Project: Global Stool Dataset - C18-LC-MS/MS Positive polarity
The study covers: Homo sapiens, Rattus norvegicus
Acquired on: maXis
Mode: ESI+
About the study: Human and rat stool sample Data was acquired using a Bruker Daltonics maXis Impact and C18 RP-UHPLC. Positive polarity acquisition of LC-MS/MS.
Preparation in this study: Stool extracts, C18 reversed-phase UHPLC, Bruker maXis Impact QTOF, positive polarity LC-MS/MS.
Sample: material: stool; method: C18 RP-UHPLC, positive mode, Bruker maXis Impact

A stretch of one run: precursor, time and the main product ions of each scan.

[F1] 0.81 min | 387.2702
116.0688 = 39
148.0594 = 53
169.1314 = 46
187.1066 = 48
197.1263 = 39
215.1374 = 53
226.1126 = 38
231.1698 = 39
274.1852 = 66
387.2707 = 100

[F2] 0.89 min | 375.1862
110.0697 = 23
130.0496 = 51
146.0913 = 41
147.0755 = 40
171.0789 = 26
181.0617 = 30
183.1121 = 28
243.1420 = 38
373.1943 = 25
375.1864 = 100

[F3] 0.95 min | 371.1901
130.0487 = 11
144.0663 = 7
146.0910 = 13
147.0747 = 7
167.0870 = 7
200.1011 = 8
242.1152 = 12
353.1788 = 11
369.1660 = 9
371.1888 = 100

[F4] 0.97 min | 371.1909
130.0496 = 13
146.0929 = 12
147.0771 = 9
166.0889 = 10
192.1015 = 8
200.1013 = 12
207.1130 = 9
353.1710 = 8
369.1712 = 11
371.1908 = 100

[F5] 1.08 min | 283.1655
123.0446 = 24
136.0764 = 49
151.0390 = 52
160.0992 = 28
163.0859 = 24
164.0916 = 26
165.0549 = 37
183.1117 = 44
235.1063 = 29
283.1641 = 100

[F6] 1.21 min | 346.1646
120.0824 = 23
136.0748 = 61
167.0818 = 64
185.0825 = 31
186.0906 = 32
189.0835 = 23
230.0459 = 28
284.1251 = 37
285.1349 = 85
346.1622 = 100

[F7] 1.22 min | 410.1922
120.0815 = 39
134.0458 = 19
136.0750 = 100
137.0793 = 23
182.0829 = 19
183.1143 = 23
201.1190 = 29
276.1341 = 18
311.1692 = 20
390.1599 = 25

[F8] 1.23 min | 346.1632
136.0753 = 97
139.0895 = 37
165.0628 = 32
167.0799 = 62
175.0876 = 36
184.0789 = 34
284.1251 = 32
285.1349 = 76
286.1378 = 50
346.1637 = 100

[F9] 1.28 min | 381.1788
110.0728 = 22
120.0804 = 100
129.1010 = 29
136.0751 = 39
152.0721 = 23
173.1281 = 34
217.0939 = 22
219.1353 = 27
371.2042 = 25
379.1462 = 31

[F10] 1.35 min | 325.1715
120.0796 = 55
125.0713 = 50
136.0744 = 27
141.0646 = 28
162.0538 = 33
166.0867 = 51
207.1109 = 42
210.1093 = 33
225.1230 = 100
325.1728 = 63

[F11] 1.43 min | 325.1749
120.0814 = 54
125.0704 = 26
191.0821 = 24
205.0920 = 27
207.1108 = 53
210.1068 = 22
211.1167 = 25
225.1213 = 68
323.1613 = 42
325.1760 = 100

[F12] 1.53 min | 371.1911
110.0696 = 11
129.1007 = 18
130.0470 = 13
147.0731 = 12
148.0570 = 9
164.0687 = 10
199.1799 = 11
208.0961 = 9
353.1811 = 11
371.1924 = 100

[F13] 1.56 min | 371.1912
129.1015 = 16
130.0490 = 13
144.0823 = 10
148.0643 = 11
161.0635 = 12
187.1111 = 18
199.1792 = 11
208.0952 = 19
369.1527 = 20
371.1930 = 100

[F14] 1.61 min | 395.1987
120.0818 = 100
131.0513 = 18
136.0735 = 65
197.0908 = 18
201.0754 = 16
219.1468 = 21
267.0175 = 25
275.1594 = 17
285.0262 = 26
286.0282 = 16

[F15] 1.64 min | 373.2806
129.1023 = 23
130.0504 = 15
144.0836 = 11
148.0621 = 8
200.1095 = 9
242.1115 = 9
261.1468 = 9
283.1363 = 10
353.1802 = 11
371.1909 = 100

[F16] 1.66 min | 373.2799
129.1037 = 41
147.0802 = 12
197.1637 = 14
199.1803 = 23
211.0828 = 14
244.1205 = 14
271.1362 = 12
283.1417 = 19
353.1801 = 14
371.1925 = 100

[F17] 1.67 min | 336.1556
136.0751 = 100
146.0626 = 30
212.1224 = 28
246.1240 = 31
258.1224 = 75
272.1424 = 29
276.1323 = 69
282.1281 = 29
300.1316 = 38
303.0562 = 30

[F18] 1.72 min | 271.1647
103.0532 = 19
123.0491 = 19
136.0771 = 24
164.9992 = 29
171.1112 = 18
189.0687 = 18
211.0836 = 19
234.1219 = 18
269.1529 = 21
271.1631 = 100

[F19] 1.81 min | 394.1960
120.0807 = 100
136.0751 = 24
137.0744 = 17
146.0609 = 17
165.0515 = 18
219.1500 = 32
224.1297 = 15
233.1627 = 19
285.0269 = 20
392.1624 = 18

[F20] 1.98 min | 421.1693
120.0822 = 10
136.0735 = 12
144.0776 = 10
187.0887 = 14
231.1167 = 12
233.0877 = 10
337.1783 = 11
339.2036 = 11
347.1305 = 11
421.1667 = 100

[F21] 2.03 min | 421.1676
102.0522 = 10
120.0821 = 19
129.1021 = 20
130.0602 = 11
144.0797 = 13
215.0359 = 9
235.9989 = 12
253.1264 = 11
347.1325 = 26
421.1688 = 100

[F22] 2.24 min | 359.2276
116.0731 = 47
138.0904 = 47
159.0948 = 39
182.1290 = 100
183.1125 = 89
197.1300 = 61
199.0299 = 43
200.1337 = 44
215.1380 = 37
217.0401 = 43

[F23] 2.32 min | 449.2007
120.0792 = 21
136.0728 = 33
144.0788 = 21
159.0926 = 31
168.0609 = 17
174.1273 = 17
187.1076 = 23
191.0668 = 16
249.1258 = 19
449.1989 = 100

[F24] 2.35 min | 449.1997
103.0565 = 13
120.0790 = 17
136.0746 = 14
159.0876 = 11
173.1294 = 13
186.1278 = 10
187.1087 = 19
201.1240 = 13
213.0767 = 12
449.1993 = 100

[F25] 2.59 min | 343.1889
120.0802 = 13
127.0858 = 12
156.1001 = 11
178.0862 = 10
200.1389 = 10
216.1230 = 12
217.0854 = 10
341.1760 = 12
341.2034 = 14
343.1882 = 100

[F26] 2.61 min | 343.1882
101.0590 = 17
129.1037 = 27
136.0770 = 19
186.1227 = 16
190.0850 = 16
200.1384 = 29
295.2015 = 20
341.1727 = 18
341.2058 = 23
343.1864 = 100

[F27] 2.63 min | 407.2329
120.0813 = 100
129.1034 = 33
130.0506 = 85
136.0760 = 35
147.0763 = 38
164.1081 = 34
212.1286 = 27
230.1376 = 59
233.1627 = 37
323.1957 = 35

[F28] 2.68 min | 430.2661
143.1172 = 100
171.1126 = 61
185.1630 = 33
187.1071 = 31
203.1348 = 28
213.1583 = 31
215.1369 = 44
228.1361 = 52
234.0768 = 36
260.1584 = 28

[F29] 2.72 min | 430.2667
143.1177 = 100
147.0772 = 18
157.1349 = 20
171.1124 = 58
185.1639 = 27
201.1194 = 17
213.1585 = 26
228.1357 = 29
234.0771 = 22
428.1770 = 23

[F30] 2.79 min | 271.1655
110.0690 = 19
130.0656 = 17
136.0770 = 17
152.0692 = 15
154.0858 = 15
162.0914 = 14
170.0607 = 14
171.1173 = 14
187.1213 = 16
271.1650 = 100

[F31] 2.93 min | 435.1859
116.0718 = 27
120.0800 = 38
136.0782 = 29
173.1288 = 34
188.0715 = 23
217.1196 = 24
225.0950 = 22
279.1357 = 42
295.1457 = 23
435.1849 = 100

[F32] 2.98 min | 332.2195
120.0817 = 55
128.1083 = 75
132.1017 = 65
136.0772 = 57
138.0910 = 52
172.1325 = 100
173.1289 = 87
185.1652 = 57
228.1601 = 46
233.1494 = 100

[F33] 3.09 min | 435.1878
129.1048 = 43
136.0781 = 29
155.0818 = 42
159.0781 = 40
173.1307 = 65
186.0912 = 37
212.1013 = 34
279.1396 = 29
433.2066 = 96
435.1859 = 100

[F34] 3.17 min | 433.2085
129.1021 = 13
141.1022 = 10
143.1198 = 16
157.1360 = 12
159.0914 = 11
173.1290 = 11
225.1717 = 8
233.1485 = 9
263.1407 = 10
433.2074 = 100

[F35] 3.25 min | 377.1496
172.0877 = 21
198.0676 = 6
200.0849 = 9
216.0800 = 9
243.0897 = 100
244.0927 = 13
249.1265 = 5
277.1208 = 6
359.1395 = 5
377.1499 = 32

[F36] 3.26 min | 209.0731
127.0576 = 14
128.0508 = 22
145.0679 = 12
153.0571 = 14
154.0665 = 100
155.0659 = 24
179.0585 = 18
181.0773 = 84
182.0798 = 16
199.0866 = 35

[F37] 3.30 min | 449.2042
120.0821 = 100
129.1038 = 19
136.0759 = 15
159.0768 = 16
167.0847 = 14
209.0897 = 15
213.1311 = 15
216.1423 = 14
235.1116 = 26
449.2058 = 78

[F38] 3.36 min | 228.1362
154.0665 = 44
155.0677 = 9
179.0615 = 4
181.0775 = 100
182.0804 = 18
199.0884 = 58
200.0907 = 10

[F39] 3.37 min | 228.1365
154.0667 = 39
155.0656 = 4
181.0779 = 100
182.0804 = 13
199.0881 = 48
200.0918 = 9

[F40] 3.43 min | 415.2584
107.0512 = 43
120.0818 = 35
129.1013 = 28
133.0863 = 60
159.1156 = 53
190.0888 = 51
217.1118 = 43
229.1574 = 71
261.1237 = 100
367.1743 = 49

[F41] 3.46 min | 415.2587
120.0837 = 42
136.0767 = 76
159.0938 = 70
165.1030 = 46
185.1679 = 52
190.0878 = 46
229.1565 = 100
261.1251 = 71
283.1069 = 37
290.1407 = 51

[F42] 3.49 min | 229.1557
105.0712 = 7
130.0702 = 7
133.1011 = 9
154.0656 = 42
155.0660 = 9
180.0679 = 8
181.0775 = 100
182.0800 = 16
199.0880 = 37
200.0929 = 16

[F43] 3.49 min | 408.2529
120.0826 = 48
129.1039 = 55
136.0759 = 100
150.0543 = 42
157.1024 = 44
179.0720 = 47
199.1801 = 81
202.0863 = 45
321.0902 = 57
406.1882 = 47

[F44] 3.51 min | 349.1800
120.0826 = 10
149.0716 = 20
177.0612 = 7
180.1033 = 6
187.1455 = 10
188.1469 = 7
249.1267 = 86
250.1261 = 11
331.1422 = 6
349.1796 = 100

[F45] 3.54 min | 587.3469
133.0612 = 35
155.0724 = 18
185.1663 = 92
197.1311 = 19
213.1626 = 100
215.1410 = 73
243.1365 = 44
246.1474 = 22
342.2060 = 57
343.2076 = 24

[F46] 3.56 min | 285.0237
92.0511 = 13
105.0705 = 4
108.0460 = 76
109.0491 = 9
130.0190 = 6
156.0133 = 100
157.0153 = 10
160.0792 = 4

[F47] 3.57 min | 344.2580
142.1243 = 10
164.0702 = 8
185.1663 = 100
186.1707 = 13
187.1461 = 16
213.1611 = 11
215.1426 = 10
229.1560 = 12
233.1523 = 18
245.1889 = 15

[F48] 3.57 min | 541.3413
136.0772 = 26
143.1189 = 98
157.1357 = 28
171.1156 = 59
183.1521 = 25
185.1280 = 26
187.0704 = 30
215.1421 = 48
229.1564 = 100
417.1703 = 27

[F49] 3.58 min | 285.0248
92.0511 = 17
93.0537 = 4
108.0462 = 100
109.0493 = 7
130.0175 = 14
132.0152 = 5
156.0133 = 84
157.0169 = 9

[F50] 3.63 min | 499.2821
111.0470 = 65
133.0880 = 64
136.0784 = 70
155.0741 = 56
166.0876 = 46
173.0928 = 43
197.1308 = 44
203.1077 = 56
237.1376 = 44
497.2428 = 100

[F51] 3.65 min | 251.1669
145.0192 = 15
147.0934 = 73
150.1299 = 100
161.1096 = 69
162.1145 = 18
175.0870 = 20
189.1050 = 13
207.0519 = 14
207.1148 = 47
235.1099 = 93

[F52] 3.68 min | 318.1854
130.0666 = 24
132.0821 = 48
142.0674 = 14
144.0823 = 46
146.0613 = 15
159.0936 = 100
160.0952 = 11
170.0613 = 23
188.0714 = 23
301.1582 = 9

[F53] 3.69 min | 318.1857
117.0592 = 8
130.0666 = 24
132.0819 = 49
142.0667 = 13
144.0824 = 37
146.0622 = 21
159.0938 = 100
160.0959 = 12
170.0621 = 25
188.0725 = 32

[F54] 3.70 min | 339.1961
120.0831 = 7
126.0938 = 6
136.0771 = 18
151.0777 = 6
163.0880 = 7
164.0719 = 8
181.0990 = 9
196.0993 = 100
197.0835 = 27
229.1582 = 6

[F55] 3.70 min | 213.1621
93.0378 = 9
121.0679 = 10
123.0456 = 100
124.0488 = 24
137.0622 = 14
149.0612 = 68
150.0628 = 17
165.0918 = 28
175.0779 = 11
193.0827 = 10

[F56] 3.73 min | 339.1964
120.0835 = 57
136.0778 = 41
163.0887 = 66
164.0783 = 36
166.0885 = 27
175.1252 = 27
181.0984 = 100
183.1510 = 28
196.0996 = 94
197.0846 = 38

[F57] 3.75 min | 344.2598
132.1019 = 10
136.0768 = 6
164.0707 = 6
185.1672 = 100
186.1696 = 11
213.1618 = 18
231.1732 = 13
245.1890 = 13
249.0523 = 6
267.0682 = 8

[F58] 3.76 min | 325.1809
136.0773 = 55
137.0812 = 5
164.0726 = 100
165.0765 = 11
182.0837 = 13

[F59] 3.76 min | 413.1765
133.0666 = 15
144.0827 = 12
146.0988 = 9
190.0886 = 71
191.0922 = 11
217.0993 = 14
235.1100 = 11
245.0958 = 29
291.1014 = 100
292.1051 = 17

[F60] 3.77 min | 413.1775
133.0672 = 12
144.0828 = 17
172.0785 = 14
190.0891 = 77
191.0918 = 11
217.0996 = 15
235.1116 = 14
245.0953 = 38
291.1017 = 100
292.1045 = 17

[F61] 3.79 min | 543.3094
99.0452 = 46
111.0457 = 60
133.0872 = 100
137.0611 = 34
155.0737 = 57
177.1139 = 68
187.1464 = 49
199.1019 = 33
229.1545 = 38
541.2665 = 40

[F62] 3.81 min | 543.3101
120.0471 = 61
133.0851 = 28
136.0771 = 31
155.0726 = 30
185.1669 = 25
215.1416 = 67
217.1204 = 30
229.1592 = 36
245.1187 = 39
541.2695 = 100

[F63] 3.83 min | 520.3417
120.0821 = 15
133.0878 = 100
136.0778 = 23
159.0944 = 18
173.0958 = 12
177.1130 = 47
221.1374 = 17
229.1230 = 11
247.1154 = 15
503.3148 = 15

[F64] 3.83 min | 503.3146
120.0813 = 41
129.1042 = 49
133.0864 = 100
136.0786 = 68
143.1198 = 30
177.1128 = 67
182.1196 = 59
229.1619 = 40
243.1364 = 29
307.2047 = 30

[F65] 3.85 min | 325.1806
126.0927 = 46
127.0952 = 8
136.0778 = 100
137.0618 = 26
164.0722 = 78
165.0570 = 17
165.0763 = 15
182.0833 = 37
200.0945 = 7
261.1606 = 8

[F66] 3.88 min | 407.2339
120.0821 = 100
129.0680 = 27
152.1094 = 29
159.0900 = 32
166.0882 = 51
169.1370 = 27
196.1461 = 98
197.1318 = 73
214.1565 = 50
405.2131 = 26

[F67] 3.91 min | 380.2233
101.0726 = 9
120.0823 = 40
130.0659 = 5
142.1238 = 14
143.1199 = 8
176.1095 = 12
187.1460 = 100
188.1473 = 9
215.1422 = 6
221.1320 = 23

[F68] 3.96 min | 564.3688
133.0875 = 100
134.0908 = 9
177.1146 = 56
178.1161 = 11
221.1416 = 14
231.1044 = 5
265.1691 = 7
283.1797 = 5
547.3417 = 22
564.3613 = 7

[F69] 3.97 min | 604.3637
120.0824 = 35
125.0610 = 31
133.0866 = 70
155.0704 = 34
159.0927 = 32
177.1134 = 41
215.1407 = 35
244.1322 = 100
245.1164 = 42
587.3322 = 30

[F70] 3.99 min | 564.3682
120.0826 = 19
129.1018 = 17
133.0876 = 100
175.0961 = 15
177.1135 = 52
217.1220 = 37
219.1540 = 34
221.1382 = 32
247.1450 = 23
547.3389 = 24

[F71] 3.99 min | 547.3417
120.0840 = 62
129.1035 = 36
133.0870 = 100
136.0763 = 55
147.1222 = 37
173.1311 = 38
177.1131 = 67
193.1019 = 38
199.1806 = 37
215.1423 = 63

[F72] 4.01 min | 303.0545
120.0837 = 45
135.0837 = 27
136.0792 = 31
146.0597 = 27
152.0724 = 26
160.0800 = 35
174.0682 = 44
180.1045 = 100
241.0959 = 26
242.0628 = 26

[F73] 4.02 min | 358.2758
107.0492 = 18
120.0833 = 42
144.0787 = 21
146.0639 = 27
180.1042 = 17
188.0729 = 18
199.1824 = 100
227.1771 = 20
245.1890 = 30
311.1160 = 43

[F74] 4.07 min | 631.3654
99.0459 = 24
111.0460 = 24
125.0629 = 16
133.0880 = 100
137.0618 = 17
155.0722 = 77
173.0835 = 23
177.1140 = 41
199.0965 = 23
287.1522 = 24

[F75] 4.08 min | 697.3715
136.0775 = 10
142.0892 = 7
215.1438 = 7
223.1071 = 8
229.1560 = 11
245.1217 = 10
265.1230 = 7
415.1867 = 7
695.2611 = 7
697.3730 = 100

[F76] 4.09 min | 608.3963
133.0882 = 100
175.0997 = 9
177.1149 = 66
178.1180 = 7
221.1416 = 13
265.1681 = 8
303.0546 = 8
591.3701 = 20
592.3740 = 9
608.3922 = 7

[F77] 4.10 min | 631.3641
111.0471 = 14
129.1051 = 20
132.0732 = 10
133.0887 = 10
155.0724 = 14
177.1135 = 14
186.0904 = 10
229.1546 = 11
285.1570 = 11
629.3236 = 100

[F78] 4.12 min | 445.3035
173.0990 = 52
187.1474 = 48
255.1806 = 51
283.1718 = 80
301.1836 = 85
302.1932 = 51
331.2325 = 76
371.2271 = 100
409.2790 = 57
427.2895 = 73

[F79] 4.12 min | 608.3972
131.0712 = 14
133.0886 = 100
177.1148 = 34
180.1047 = 18
245.1148 = 18
263.1390 = 13
279.1363 = 16
292.1032 = 22
303.0550 = 38
591.3708 = 16

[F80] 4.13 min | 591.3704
116.0726 = 27
133.0882 = 100
177.1149 = 60
180.1031 = 49
201.1286 = 30
215.1425 = 36
217.0889 = 29
231.1029 = 27
342.1474 = 31
589.2368 = 27

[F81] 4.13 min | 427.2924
120.0821 = 89
129.1036 = 36
136.0778 = 51
150.0583 = 37
180.1054 = 36
197.1326 = 34
200.0724 = 36
202.0864 = 39
255.1163 = 33
273.1260 = 100

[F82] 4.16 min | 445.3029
130.0670 = 58
159.0952 = 100
185.1666 = 82
187.1470 = 44
188.0722 = 79
199.1839 = 92
213.1619 = 49
215.1404 = 72
217.1572 = 44
227.1781 = 83

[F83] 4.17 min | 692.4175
99.0462 = 16
111.0461 = 17
133.0879 = 100
155.0726 = 42
173.0844 = 15
177.1142 = 52
261.1383 = 17
675.3900 = 50
676.3959 = 18
692.4167 = 28

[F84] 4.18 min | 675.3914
99.0459 = 25
111.0469 = 32
133.0876 = 100
137.0618 = 25
155.0719 = 99
173.0838 = 42
175.0991 = 24
177.1143 = 87
287.1519 = 24
305.1631 = 24

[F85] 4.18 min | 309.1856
126.0937 = 21
136.0775 = 72
137.0818 = 14
138.0937 = 54
152.0721 = 14
164.0728 = 100
165.0744 = 15
166.0887 = 21
291.1729 = 11
309.1879 = 13

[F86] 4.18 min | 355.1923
136.0786 = 21
145.0184 = 14
161.0656 = 12
180.0678 = 27
189.0475 = 12
196.0991 = 100
198.0799 = 25
199.1834 = 15
233.0734 = 14
251.0875 = 12

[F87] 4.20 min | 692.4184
99.0455 = 19
111.0463 = 15
131.0733 = 12
133.0879 = 100
155.0721 = 45
173.0853 = 12
175.0987 = 12
177.1147 = 46
199.0984 = 12
675.3898 = 35

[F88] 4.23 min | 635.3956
133.0875 = 100
166.0862 = 21
177.1152 = 59
182.0828 = 36
309.1829 = 25
311.1414 = 31
312.1516 = 21
313.1555 = 20
315.1377 = 36
452.2245 = 50

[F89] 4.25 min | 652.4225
133.0873 = 48
136.0790 = 27
164.0739 = 52
177.1133 = 26
182.0822 = 100
183.0861 = 24
343.1703 = 41
344.1772 = 41
347.1628 = 20
635.3943 = 16

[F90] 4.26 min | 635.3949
164.0716 = 64
180.1042 = 36
182.0837 = 80
309.1918 = 35
311.1458 = 83
315.1401 = 100
337.1194 = 38
339.1355 = 47
452.2237 = 71
453.2273 = 42

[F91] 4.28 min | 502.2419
132.0823 = 12
159.0608 = 19
183.1508 = 16
188.0728 = 12
196.1066 = 13
229.1577 = 100
256.0768 = 18
309.1483 = 57
345.1595 = 12
375.1621 = 28

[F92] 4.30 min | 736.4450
99.0459 = 12
111.0454 = 26
133.0882 = 100
155.0721 = 42
173.0833 = 13
177.1144 = 49
221.1422 = 12
719.4171 = 34
720.4229 = 17
736.4440 = 20

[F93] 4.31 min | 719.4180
99.0464 = 25
111.0452 = 19
129.0581 = 15
133.0880 = 100
155.0725 = 57
173.0831 = 23
175.0997 = 18
177.1146 = 61
287.1516 = 14
717.3738 = 16

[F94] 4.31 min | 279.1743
117.0740 = 22
120.0823 = 100
123.0937 = 27
134.0638 = 21
144.0833 = 24
160.0711 = 18
166.0889 = 54
179.1575 = 29
196.0828 = 22
223.1521 = 26

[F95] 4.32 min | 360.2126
111.0459 = 21
155.0724 = 26
161.0651 = 24
177.1119 = 24
196.0867 = 21
199.1818 = 100
233.0729 = 32
245.1882 = 31
251.0836 = 39
358.1747 = 22

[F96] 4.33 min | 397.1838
117.0719 = 5
118.0676 = 15
144.0833 = 5
146.0988 = 4
164.0733 = 13
190.0900 = 75
191.0930 = 7
351.1782 = 100
352.1803 = 19
397.1841 = 6

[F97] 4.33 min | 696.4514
131.0724 = 8
133.0880 = 100
134.0902 = 8
175.1005 = 7
177.1152 = 56
221.1418 = 13
373.1424 = 8
679.4193 = 17
680.4276 = 10
696.4467 = 11

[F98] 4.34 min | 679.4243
133.0889 = 100
175.0998 = 16
177.1146 = 50
221.1420 = 10
295.1024 = 9
343.1703 = 70
344.1737 = 18
347.1926 = 16
348.1938 = 14
397.1805 = 12

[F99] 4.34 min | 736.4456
133.0885 = 24
155.0731 = 11
177.1141 = 9
180.1052 = 7
190.0881 = 15
351.1751 = 53
352.1799 = 19
397.1828 = 100
398.1854 = 28
719.4219 = 9

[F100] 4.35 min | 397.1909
117.0726 = 17
118.0690 = 39
144.0839 = 19
146.0994 = 17
164.0745 = 48
190.0925 = 100
191.0935 = 29
351.1816 = 97
352.1821 = 63
397.1858 = 21
